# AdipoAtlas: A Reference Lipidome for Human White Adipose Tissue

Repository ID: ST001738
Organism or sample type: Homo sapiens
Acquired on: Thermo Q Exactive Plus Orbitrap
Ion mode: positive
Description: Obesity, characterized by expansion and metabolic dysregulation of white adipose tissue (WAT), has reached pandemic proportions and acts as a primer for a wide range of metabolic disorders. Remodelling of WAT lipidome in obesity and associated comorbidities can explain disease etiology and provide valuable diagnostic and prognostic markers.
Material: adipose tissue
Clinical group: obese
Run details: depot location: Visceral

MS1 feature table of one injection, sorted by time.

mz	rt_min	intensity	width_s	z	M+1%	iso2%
363.250	9.19	3.2e6	8	1	19	2
117.018	9.19	1.2e6	9	1	6	-
100.076	9.19	5.5e6	2	-	-	-
214.095	9.20	1.1e6	40	-	-	-
379.224	9.20	7.1e5	8	1	25	10
450.379	9.22	1.0e6	10	1	29	-
159.011	9.23	9.0e5	5	-	-	-
125.986	9.24	1.3e6	8	1	5	-
214.084	9.24	8.8e5	9	-	-	-
118.065	9.25	2.1e6	4	-	-	-
149.023	9.27	1.4e6	22	-	-	-
468.441	9.27	9.4e5	10	-	-	-
159.011	9.28	9.6e5	9	-	-	-
146.980	9.30	4.7e6	6	-	-	-
214.084	9.31	9.6e5	8	-	-	-
420.323	9.32	4.4e6	12	1	24	3
334.310	9.32	1.7e6	12	1	26	-
266.284	9.32	1.5e6	9	1	17	-
364.357	9.32	1.3e6	10	1	23	-
374.326	9.32	1.2e6	9	-	-	-
763.728	9.32	6.1e5	7	1	66	15
785.710	9.33	3.2e6	8	1	53	-
141.000	9.34	3.6e6	11	-	-	-
213.185	9.34	9.6e5	9	1	17	-
214.084	9.34	9.3e5	6	-	-	-
116.107	9.34	6.2e5	9	-	-	-
244.191	9.35	3.6e6	9	1	15	-
226.180	9.35	1.1e6	9	1	18	-
215.089	9.35	1.0e6	71	-	-	-
270.243	9.35	9.2e5	9	-	-	-
431.385	9.37	7.8e5	8	1	32	-
789.668	9.37	7.4e5	6	1	46	-
408.308	9.38	3.4e6	10	1	24	3
103.956	9.38	1.2e6	2	-	-	-
424.282	9.38	1.1e6	10	1	27	9
406.357	9.38	7.7e5	12	-	-	-
428.337	9.38	5.6e5	9	1	25	-
476.394	9.38	5.5e5	8	-	-	-
125.986	9.38	1.3e6	32	-	-	-
250.178	9.38	5.9e5	9	-	-	-
508.376	9.38	5.5e5	19	1	31	-
464.410	9.40	1.1e6	8	-	-	-
214.084	9.40	1.0e6	8	-	-	-
179.107	9.40	6.0e5	8	-	-	-
468.357	9.42	3.2e6	9	-	-	-
446.375	9.42	1.4e6	10	1	34	-
114.092	9.42	1.4e6	65	-	-	-
445.367	9.42	6.2e5	9	-	-	-
223.096	9.43	7.0e5	26	-	-	-
159.011	9.44	9.6e5	30	-	-	-
485.339	9.44	2.2e6	8	1	29	18
283.263	9.44	6.8e5	9	1	21	-
469.366	9.45	3.7e6	9	1	34	6
362.326	9.45	1.8e6	9	-	-	-
105.954	9.45	6.2e5	7	-	-	-
345.300	9.46	2.3e6	9	1	20	11
103.956	9.46	1.5e6	4	-	-	-
492.441	9.46	8.5e5	8	1	47	-
367.282	9.48	2.4e6	9	1	22	-
223.133	9.48	1.3e6	3	-	-	-
459.344	9.48	8.1e5	15	-	-	-
466.329	9.48	6.7e5	12	1	27	-
484.331	9.48	5.3e5	10	-	-	-
223.133	9.52	2.0e6	3	1	16	-
141.000	9.53	3.6e6	26	-	-	-
103.956	9.54	1.4e6	6	-	-	-
270.279	9.54	1.0e6	10	-	-	-
634.430	9.54	5.7e5	14	-	-	-
146.980	9.55	4.7e6	13	-	-	-
223.133	9.55	2.2e6	4	-	-	-
220.934	9.56	1.1e6	65	-	-	-
214.085	9.58	9.6e5	6	-	-	-
356.909	9.58	5.8e5	72	-	-	-
288.922	9.60	1.5e6	75	-	-	-
371.315	9.60	1.1e6	10	-	-	-
634.764	9.60	6.4e5	12	-	-	-
393.297	9.61	1.5e6	9	-	-	-
388.342	9.61	1.4e6	9	1	23	-
620.089	9.64	7.9e5	15	-	-	-
379.318	9.64	9.6e5	8	1	23	-
149.023	9.65	1.4e6	15	-	-	-
193.086	9.66	7.9e5	9	1	12	-
226.951	9.67	2.0e6	42	-	-	-
433.331	9.68	2.2e6	10	1	28	-
619.755	9.68	7.0e5	12	-	-	-
605.079	9.71	8.0e5	15	1	31	-
214.085	9.72	7.5e5	8	-	-	-
214.084	9.73	8.8e5	15	-	-	-
159.030	9.73	6.6e5	18	-	-	-
149.023	9.76	1.3e6	4	-	-	-
214.084	9.76	9.8e5	8	-	-	-
605.414	9.76	9.9e5	13	-	-	-
590.738	9.76	8.2e5	14	3	62	-
100.076	9.78	5.6e6	6	-	-	-
575.728	9.79	6.5e5	16	-	-	-
100.076	9.81	6.1e6	6	-	-	-
328.321	9.81	1.6e6	9	1	23	3
350.303	9.81	5.4e5	10	1	26	-
431.313	9.82	1.2e6	9	1	29	-
453.295	9.82	5.9e5	10	-	-	-
214.095	9.83	8.9e5	18	-	-	-
590.404	9.83	7.6e5	13	-	-	-
146.980	9.84	4.6e6	14	-	-	-
310.310	9.86	2.3e6	11	1	23	-
223.096	9.87	6.8e5	20	-	-	-
576.063	9.87	5.8e5	15	-	-	-
149.023	9.89	1.4e6	9	-	-	-
214.084	9.89	1.1e6	22	-	-	-
223.133	9.89	7.5e5	10	-	-	-
100.076	9.90	5.8e6	2	-	-	-
159.011	9.92	9.5e5	6	-	-	-
158.154	9.92	7.3e5	134	-	-	-
146.980	9.95	4.9e6	23	-	-	-
164.013	9.95	8.2e5	194	-	-	-
832.562	9.95	6.9e5	12	2	90	-
102.092	9.95	3.9e6	51	-	-	-
223.096	9.95	7.2e5	3	-	-	-
214.085	9.96	9.0e5	11	-	-	-
339.287	9.98	1.7e6	8	1	23	-
141.000	9.99	3.5e6	13	-	-	-
223.096	9.99	7.1e5	14	-	-	-
431.169	10.01	6.3e5	8	1	24	-
810.549	10.02	8.7e5	15	2	91	-
365.302	10.04	1.1e6	9	1	25	-
436.317	10.07	5.7e5	9	1	32	-
283.205	10.08	8.1e5	9	2	33	-
788.536	10.08	1.0e6	15	2	81	-
159.011	10.10	1.0e6	9	-	-	-
141.000	10.11	3.4e6	8	-	-	-
159.030	10.11	7.1e5	27	-	-	-
909.783	10.15	3.9e6	7	1	59	17
767.024	10.15	9.8e5	12	1	16	-
167.013	10.15	7.8e5	50	-	-	-
493.386	10.15	5.4e5	7	-	-	-
482.360	10.15	6.0e6	10	1	30	7
534.374	10.15	4.1e6	9	1	30	6
426.394	10.15	7.1e5	9	1	37	-
457.185	10.15	6.4e5	18	-	-	-
149.023	10.16	2.3e6	15	-	-	-
193.086	10.17	1.7e6	4	-	-	-
492.383	10.18	1.5e6	8	-	-	-
766.523	10.18	1.2e6	12	-	-	-
159.011	10.18	1.1e6	6	-	-	-
186.044	10.18	8.1e5	308	1	9	-
524.345	10.18	6.4e5	9	-	-	-
501.355	10.19	1.0e6	12	-	-	-
744.510	10.19	7.4e5	17	-	-	-
228.069	10.19	5.6e5	563	-	-	-
193.086	10.20	1.9e6	5	1	11	-
433.331	10.21	4.8e6	8	1	29	5
395.214	10.21	1.5e6	13	-	-	-
383.315	10.21	7.5e5	8	1	35	-
389.197	10.21	1.4e6	12	-	-	-
114.092	10.21	1.3e6	7	-	-	-
455.334	10.21	7.6e5	10	-	-	-
450.358	10.21	6.9e5	9	-	-	-
125.986	10.22	1.4e6	42	-	-	-
214.084	10.23	9.6e5	6	-	-	-
141.000	10.24	3.5e6	4	-	-	-
400.378	10.26	1.7e6	9	-	-	-
745.011	10.26	7.7e5	17	2	52	-
422.360	10.26	7.5e5	10	-	-	-
332.292	10.26	7.1e5	9	1	25	-
146.980	10.27	4.3e6	2	-	-	-
159.011	10.27	1.1e6	25	-	-	-
423.308	10.27	6.5e5	10	1	28	-
141.000	10.27	3.6e6	7	-	-	-
551.425	10.27	8.1e5	10	-	-	-
223.096	10.29	6.8e5	7	-	-	-
396.383	10.31	8.9e5	9	1	30	-
146.980	10.32	5.1e6	8	-	-	-
103.956	10.32	1.5e6	14	-	-	-
167.034	10.32	6.2e5	9	-	-	-
279.159	10.33	2.0e6	13	-	-	-
114.092	10.33	1.1e6	8	-	-	-
226.951	10.34	1.5e6	4	-	-	-
722.497	10.34	7.2e5	15	2	81	-
436.342	10.35	1.5e6	8	1	27	-
105.954	10.35	6.9e5	67	-	-	-
429.240	10.37	2.0e6	7	1	30	9
214.084	10.37	9.1e5	7	-	-	-
469.346	10.40	5.6e5	9	1	45	-
549.409	10.40	3.8e6	9	1	47	10
567.420	10.40	2.7e6	9	1	42	-
141.000	10.44	3.5e6	9	-	-	-
563.442	10.46	1.1e6	9	1	41	8
565.404	10.46	1.1e6	9	-	-	-
700.484	10.46	5.9e5	17	-	-	-
102.092	10.47	3.7e6	10	-	-	-
568.397	10.47	1.6e6	9	1	36	7
584.371	10.47	7.7e5	8	1	30	-
528.405	10.47	7.3e5	7	1	37	-
114.092	10.51	1.2e6	5	-	-	-
214.084	10.51	9.4e5	13	-	-	-
226.951	10.52	2.0e6	10	-	-	-
678.471	10.53	5.7e5	16	2	63	-
125.986	10.53	1.2e6	3	-	-	-
146.980	10.55	4.9e6	22	-	-	-
103.956	10.55	1.5e6	15	-	-	-
214.095	10.55	1.0e6	7	1	10	-
